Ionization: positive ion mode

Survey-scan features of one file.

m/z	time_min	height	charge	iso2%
736.735	4.50	4.1e1	-	-
186.957	4.50	3.2e1	-	-
612.170	4.50	2.5e1	-	-
771.202	4.51	6.2e1	-	-
611.156	4.51	5.4e1	-	-
777.077	4.53	5.0e1	-	-
668.134	4.54	1.8e1	-	-
962.298	4.57	2.8e1	-	-
758.191	4.58	5.6e1	-	-
141.961	4.58	3.5e1	-	-
609.177	4.59	6.0e1	1	-
788.207	4.59	5.7e1	-	-
302.209	4.60	4.4e1	-	-
581.154	4.62	5.4e1	-	-
223.132	4.62	2.2e1	-	-
462.259	4.62	2.0e1	-	-
356.230	4.63	7.6e1	-	-
683.156	4.63	4.1e1	-	-
107.068	4.63	2.7e1	-	-
578.158	4.63	2.5e1	-	-
163.133	4.63	8.4e1	-	-
348.176	4.63	4.7e1	-	-
186.958	4.63	3.1e1	-	-
370.245	4.63	2.9e1	-	-
363.142	4.64	7.5e1	-	-
233.083	4.64	6.0e1	-	-
554.225	4.64	5.4e1	-	-
559.167	4.65	6.6e1	-	-
670.176	4.66	6.9e1	-	-
279.096	4.66	1.7e1	-	-
610.193	4.68	3.9e1	-	-
423.131	4.68	3.5e1	-	-
723.204	4.68	1.9e1	-	-
165.054	4.69	8.0e1	-	-
344.252	4.69	3.2e1	-	-
577.154	4.70	8.5e1	-	-
933.250	4.73	1.8e1	-	-
437.988	4.74	2.9e1	-	-
177.058	4.74	1.7e1	-	-
704.255	4.74	2.0e1	-	-
655.184	4.75	8.1e1	1	-
856.987	4.75	2.2e1	-	-
344.255	4.77	5.9e1	-	-
408.182	4.77	1.9e1	-	-
128.951	4.78	4.8e1	-	-
186.961	4.79	4.3e1	-	-
578.163	4.79	4.1e1	-	-
115.964	4.79	1.7e1	-	-
110.016	4.79	1.6e1	-	-
130.966	4.80	5.3e1	-	-
596.159	4.80	4.0e1	-	-
186.955	4.81	2.8e1	-	-
112.017	4.81	2.2e1	-	-
607.161	4.81	1.7e1	-	-
207.067	4.82	6.5e1	-	-
450.220	4.82	3.9e1	-	-
758.698	4.83	5.3e1	-	-
373.135	4.83	1.8e1	-	-
375.006	4.84	9.0e1	-	-
463.129	4.84	4.1e1	-	-
448.092	4.84	2.5e1	-	-
417.171	4.85	6.9e1	-	-
165.056	4.85	5.3e1	-	-
758.010	4.85	5.0e1	3	-
1135.213	4.85	3.7e1	-	-
1655.369	4.85	2.9e1	-	-
377.179	4.85	2.7e1	-	-
855.142	4.85	7.8e1	1	-
851.257	4.85	2.3e1	-	-
764.202	4.85	1.9e1	-	-
127.038	4.85	1.8e1	-	-
1602.436	4.86	5.1e1	-	-
795.139	4.86	4.8e1	-	-
833.206	4.86	3.9e1	-	-
815.204	4.86	3.6e1	-	-
209.153	4.86	1.6e1	-	-
1572.437	4.87	6.8e1	1	-
1624.349	4.87	3.9e1	-	-
1543.420	4.88	6.2e1	-	-
763.197	4.88	4.5e1	-	-
914.132	4.88	2.1e1	-	-
1594.338	4.89	7.8e1	1	73
797.664	4.89	5.7e1	1	-
648.091	4.89	3.9e1	-	-
783.163	4.89	3.1e1	-	-
786.208	4.89	2.9e1	-	-
1563.423	4.90	3.0e1	-	-
770.211	4.90	6.2e1	-	-
657.206	4.91	6.7e1	-	-
386.120	4.91	2.8e1	-	-
341.135	4.92	1.9e1	-	-
387.134	4.92	1.8e1	-	-
463.120	4.93	6.8e1	-	-
851.251	4.93	4.5e1	-	-
596.161	4.93	2.0e1	-	-
225.079	4.94	4.4e1	-	-
141.960	4.95	3.7e1	-	-
389.145	4.96	5.9e1	-	-
594.259	4.96	1.8e1	-	-
579.170	4.96	7.1e1	-	-
581.152	4.96	6.9e1	-	-
355.121	4.98	7.2e1	-	-
112.012	4.98	1.9e1	-	-
624.277	4.99	9.0e1	-	-
182.188	4.99	6.2e1	-	-
619.193	4.99	2.8e1	-	-
672.193	5.00	7.2e1	-	-
339.097	5.00	3.2e1	-	-
700.189	5.01	5.2e1	-	-
510.240	5.01	4.9e1	-	-
438.105	5.02	4.5e1	-	-
819.370	5.03	2.1e1	-	-
371.201	5.04	4.3e1	-	-
531.162	5.04	2.3e1	-	-
650.250	5.04	2.0e1	-	-
112.015	5.04	1.6e1	-	-
128.952	5.05	5.7e1	-	-
773.219	5.05	2.3e1	-	-
596.283	5.07	5.9e1	-	-
186.956	5.07	3.0e1	-	-
115.963	5.09	1.9e1	-	-
145.935	5.09	1.7e1	-	-
113.962	5.10	4.9e1	-	-
307.102	5.11	6.6e1	-	-
111.020	5.12	4.1e1	-	-
463.156	5.12	4.1e1	-	-
177.054	5.12	4.1e1	-	-
127.036	5.12	2.7e1	-	-
114.974	5.12	1.7e1	-	-
478.103	5.12	3.6e1	-	-
163.060	5.12	3.3e1	-	-
186.961	5.13	3.2e1	-	-
795.103	5.13	1.8e1	-	-
787.209	5.14	9.0e1	-	-
358.269	5.14	3.3e1	-	-
393.200	5.15	3.5e1	-	-
191.145	5.16	1.8e1	-	-
824.110	5.16	1.8e1	-	-
141.960	5.18	4.6e1	-	-
640.201	5.18	3.1e1	-	-
285.170	5.18	1.7e1	-	-
551.223	5.20	1.7e1	-	-
503.190	5.21	5.6e1	-	-
113.965	5.22	5.8e1	-	-
786.205	5.23	2.6e1	-	-
402.245	5.23	2.6e1	-	-
191.141	5.23	5.4e1	-	-
371.209	5.23	4.0e1	-	-
209.153	5.24	8.2e1	-	-
123.044	5.24	4.7e1	-	-
796.298	5.24	4.5e1	-	-
401.157	5.25	5.5e1	-	-
263.973	5.25	5.3e1	-	-
105.033	5.25	4.0e1	-	-
761.256	5.25	3.5e1	-	-
550.242	5.25	3.3e1	-	-
112.017	5.25	1.9e1	-	-
937.267	5.25	1.8e1	-	-
891.184	5.26	7.2e1	-	-
858.198	5.26	3.0e1	-	-
741.205	5.29	4.3e1	-	-
496.907	5.29	2.8e1	-	-
592.051	5.30	6.2e1	-	-
1007.238	5.30	5.3e1	-	-
1532.328	5.30	3.2e1	-	-
415.158	5.30	3.1e1	-	-
633.088	5.30	3.1e1	-	-
731.254	5.30	2.3e1	-	-
588.081	5.31	8.3e1	-	-
757.197	5.31	7.6e1	-	-
590.077	5.31	3.0e1	-	-
955.264	5.33	5.0e1	-	-
186.958	5.34	3.0e1	-	-
209.155	5.36	5.4e1	-	-
137.095	5.36	4.5e1	-	-
402.255	5.36	4.1e1	-	-
130.964	5.36	3.4e1	-	-
195.136	5.37	8.5e1	-	-
133.101	5.37	7.8e1	-	-
223.134	5.38	3.5e1	-	-
993.313	5.38	2.5e1	-	-
835.268	5.40	7.1e1	-	-
867.269	5.40	2.1e1	-	-
491.213	5.40	1.7e1	-	-
741.215	5.41	3.8e1	-	-
801.245	5.43	2.3e1	-	-
521.237	5.44	2.3e1	-	-
115.965	5.44	1.7e1	-	-
775.206	5.45	3.4e1	-	-
186.957	5.45	4.7e1	-	-
149.024	5.45	1.9e1	-	-
112.015	5.50	2.4e1	-	-
128.952	5.51	6.2e1	-	-
186.961	5.51	3.4e1	-	-
100.507	5.51	1.9e1	-	-
339.084	5.51	2.0e1	-	-
331.079	5.53	8.1e1	-	-
746.206	5.53	7.6e1	1	-
773.245	5.53	5.0e1	-	-
654.192	5.53	1.6e1	-	-
